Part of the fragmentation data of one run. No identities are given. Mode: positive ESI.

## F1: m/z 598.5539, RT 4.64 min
(110.0704 24)
(120.0822 97)
(127.0851 22)
(129.1025 100)
(155.0798 22)
(187.1070 51)
(201.1230 38)
(213.0864 26)
(226.1528 49)
(229.0959 21)
(244.1630 77)
(302.1526 23)
(329.1410 30)
(592.3027 21)

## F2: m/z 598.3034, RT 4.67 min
(120.0797 40)
(129.1022 100)
(136.0754 22)
(141.1046 27)
(155.0816 36)
(187.1049 37)
(201.1239 41)
(213.0858 46)
(214.1199 20)
(215.1040 29)
(226.1548 20)
(244.1642 33)
(270.1073 21)
(329.1400 20)

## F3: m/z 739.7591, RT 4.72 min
(110.0695 58)
(120.0812 43)
(129.1019 100)
(136.0749 32)
(153.0998 39)
(159.0892 45)
(169.0955 32)
(171.1115 32)
(173.1296 43)
(185.0923 37)
(197.1256 59)
(211.1445 34)
(226.1530 38)
(568.3411 64)

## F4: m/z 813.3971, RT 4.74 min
(101.0701 23)
(105.0658 17)
(110.0711 19)
(156.0763 31)
(181.0596 20)
(213.0854 32)
(216.0962 100)
(256.1413 20)
(275.1250 16)
(284.1289 27)
(324.1189 15)
(327.1291 17)
(344.1548 63)
(605.2751 33)

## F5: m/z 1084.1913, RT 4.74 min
(105.0645 23)
(156.0750 24)
(198.0851 25)
(216.0969 100)
(217.0982 18)
(233.1221 37)
(275.1263 28)
(327.1275 27)
(344.1552 63)
(380.1724 20)
(432.1961 17)
(627.2684 22)
(694.3254 27)
(1084.1917 24)

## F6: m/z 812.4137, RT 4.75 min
(105.0654 23)
(110.0708 15)
(156.0763 30)
(199.0703 17)
(213.0863 34)
(216.0970 100)
(233.1229 18)
(256.1414 18)
(284.1295 27)
(324.1173 16)
(327.1281 18)
(344.1548 49)
(548.2550 15)
(605.2770 31)

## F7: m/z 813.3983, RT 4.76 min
(101.0708 13)
(105.0655 21)
(110.0708 14)
(156.0763 29)
(181.0596 14)
(213.0858 32)
(216.0974 100)
(256.1423 19)
(275.1252 13)
(284.1301 23)
(327.1282 13)
(344.1555 39)
(548.2562 14)
(605.2771 29)

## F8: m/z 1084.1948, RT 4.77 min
(101.0704 19)
(105.0653 17)
(156.0767 18)
(199.0698 13)
(216.0974 100)
(233.1232 21)
(293.1349 13)
(327.1302 20)
(344.1554 74)
(605.2742 20)
(627.2747 14)
(693.8276 14)
(694.3307 16)
(1084.1981 43)

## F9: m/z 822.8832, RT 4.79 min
(105.0655 27)
(110.0705 18)
(130.0637 19)
(156.0760 49)
(199.0694 32)
(213.0865 32)
(216.0967 100)
(284.1266 20)
(327.1244 17)
(344.1535 31)
(548.2518 21)
(605.2784 20)
(606.2817 18)
(654.8766 19)

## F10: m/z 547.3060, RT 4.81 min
(104.0536 19)
(129.1012 57)
(143.0802 46)
(173.1273 30)
(185.0911 49)
(187.1066 18)
(191.0858 21)
(201.1203 96)
(213.0854 100)
(226.1544 49)
(229.1202 23)
(260.1950 32)
(441.1958 19)
(528.3388 18)

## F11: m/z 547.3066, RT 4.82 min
(104.0520 25)
(120.0807 39)
(129.1013 100)
(143.0792 40)
(173.1245 27)
(183.1139 29)
(185.0902 49)
(191.0846 42)
(201.1244 70)
(213.0859 72)
(226.1530 24)
(229.1169 37)
(242.1889 27)
(260.1960 23)

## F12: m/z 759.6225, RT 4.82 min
(120.0802 89)
(129.1010 100)
(130.0627 28)
(156.0756 36)
(183.1504 29)
(213.0868 39)
(215.1381 25)
(226.1512 24)
(240.0948 26)
(275.1251 24)
(324.1181 53)
(395.1546 27)
(470.2147 30)
(605.2792 45)

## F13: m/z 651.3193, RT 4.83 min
(110.0712 42)
(120.0783 30)
(129.1007 61)
(159.0907 30)
(173.1295 25)
(201.1216 100)
(213.0880 24)
(216.1115 31)
(223.1196 26)
(226.1543 25)
(229.1134 26)
(284.1366 25)
(358.1616 33)
(369.2720 23)

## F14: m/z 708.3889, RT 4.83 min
(120.0804 95)
(129.1018 51)
(185.0906 25)
(201.1229 18)
(213.0842 26)
(213.1585 16)
(216.1337 19)
(233.1638 100)
(258.1436 18)
(261.1566 65)
(262.1580 16)
(270.1413 15)
(310.1739 15)
(332.1907 18)

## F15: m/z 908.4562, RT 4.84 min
(129.1001 68)
(130.0664 42)
(155.0819 76)
(159.0906 38)
(169.0940 52)
(184.1099 36)
(226.1167 54)
(256.1402 47)
(257.1258 36)
(274.1365 45)
(284.1342 46)
(331.1581 100)
(459.2200 35)
(587.2732 38)

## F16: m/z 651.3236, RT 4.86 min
(102.0546 42)
(110.0713 100)
(129.1013 98)
(136.0752 56)
(155.0838 45)
(167.0821 37)
(173.1267 34)
(185.0912 48)
(187.0702 61)
(187.1048 39)
(201.1212 66)
(213.0888 57)
(226.1507 66)
(270.1059 62)

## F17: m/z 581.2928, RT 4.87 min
(102.0567 31)
(110.0707 79)
(129.1017 53)
(155.0812 30)
(156.0754 55)
(157.0950 40)
(159.0919 38)
(185.1651 30)
(215.1383 100)
(226.1536 36)
(240.0988 37)
(243.1329 60)
(256.1438 34)
(284.1390 47)

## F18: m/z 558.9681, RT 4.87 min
(110.0682 31)
(120.0798 51)
(129.1026 56)
(173.1264 44)
(183.1098 29)
(187.1069 35)
(201.1229 67)
(213.0852 100)
(229.1160 45)
(314.1553 25)
(326.1710 25)
(400.2594 27)
(441.1980 36)
(542.3616 27)

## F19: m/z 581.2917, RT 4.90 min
(110.0708 34)
(125.0690 27)
(129.0658 24)
(129.1012 27)
(130.0642 27)
(156.0753 51)
(159.0905 50)
(215.1388 100)
(216.1424 26)
(243.1326 83)
(256.1430 70)
(275.1236 33)
(284.1387 64)
(548.2529 27)

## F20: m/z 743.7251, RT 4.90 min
(129.1015 100)
(141.1025 31)
(159.0771 73)
(175.1171 31)
(201.1219 53)
(213.1232 29)
(215.1014 32)
(232.1398 33)
(258.1432 49)
(412.2180 49)
(416.2628 29)
(543.3176 33)
(659.3430 96)
(660.3419 42)

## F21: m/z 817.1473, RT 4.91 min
(110.0710 43)
(129.1007 40)
(155.0831 29)
(156.0773 37)
(181.0612 36)
(185.0890 27)
(199.0706 33)
(213.0849 30)
(216.0964 100)
(226.1508 30)
(284.1254 33)
(293.1356 34)
(344.1546 46)
(605.2751 33)

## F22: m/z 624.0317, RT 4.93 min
(393.9695 3)
(455.9859 3)
(475.9927 3)
(477.9885 4)
(540.0052 11)
(558.0156 4)
(622.0292 100)
(624.0327 2)

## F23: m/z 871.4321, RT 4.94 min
(120.0814 45)
(129.1013 100)
(147.0742 54)
(213.0860 43)
(215.1406 39)
(227.1040 34)
(243.1335 57)
(270.1524 32)
(274.1284 32)
(300.1864 29)
(340.1558 40)
(441.2407 30)
(511.2681 33)
(605.2736 30)

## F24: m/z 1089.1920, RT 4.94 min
(105.0670 24)
(130.0522 21)
(216.0962 100)
(217.0969 24)
(233.1273 25)
(274.0959 20)
(302.1606 27)
(315.1248 23)
(324.1189 27)
(327.1312 42)
(344.1576 20)
(430.2341 23)
(1021.2292 21)
(1089.1924 38)

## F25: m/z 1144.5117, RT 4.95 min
(136.0752 19)
(147.0762 100)
(212.1002 20)
(216.0967 25)
(231.0904 20)
(243.1407 24)
(260.1602 77)
(340.1604 27)
(342.1279 21)
(358.1777 20)
(427.2154 21)
(455.2172 21)
(658.3795 35)
(941.3807 20)

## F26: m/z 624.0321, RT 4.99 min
(393.9694 3)
(455.9869 2)
(477.9880 5)
(540.0049 11)
(558.0158 4)
(622.0293 100)
(624.0310 2)

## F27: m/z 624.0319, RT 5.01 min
(393.9702 4)
(455.9857 3)
(475.9917 3)
(477.9879 5)
(540.0048 13)
(558.0148 4)
(622.0293 100)
(624.0331 3)

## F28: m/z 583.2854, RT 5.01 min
(110.0708 21)
(129.1033 27)
(159.0930 20)
(187.0871 15)
(226.1564 15)
(256.1425 20)
(257.1463 17)
(266.1126 28)
(284.1390 39)
(285.1473 19)
(318.1772 15)
(424.1963 100)
(425.1973 18)
(452.1890 20)

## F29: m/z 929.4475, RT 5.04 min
(129.1019 34)
(136.0748 17)
(169.1381 16)
(201.1223 67)
(229.1164 57)
(230.1171 17)
(256.1431 19)
(284.1369 27)
(358.1590 100)
(359.1620 22)
(380.1698 15)
(605.2771 17)
(694.3369 25)
(929.4460 34)

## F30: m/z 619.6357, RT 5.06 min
(156.0763 24)
(159.0908 20)
(201.1230 100)
(229.1176 38)
(256.1435 19)
(284.1393 23)
(358.1597 22)
(393.9696 26)
(413.9752 16)
(455.9860 14)
(475.9917 16)
(477.9879 33)
(540.0054 84)
(558.0145 30)

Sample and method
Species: Homo sapiens
Acquired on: maXis
Study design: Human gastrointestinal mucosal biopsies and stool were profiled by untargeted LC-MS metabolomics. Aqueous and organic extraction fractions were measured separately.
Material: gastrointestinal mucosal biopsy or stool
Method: aqueous extract, maXis
Project: Human dataset
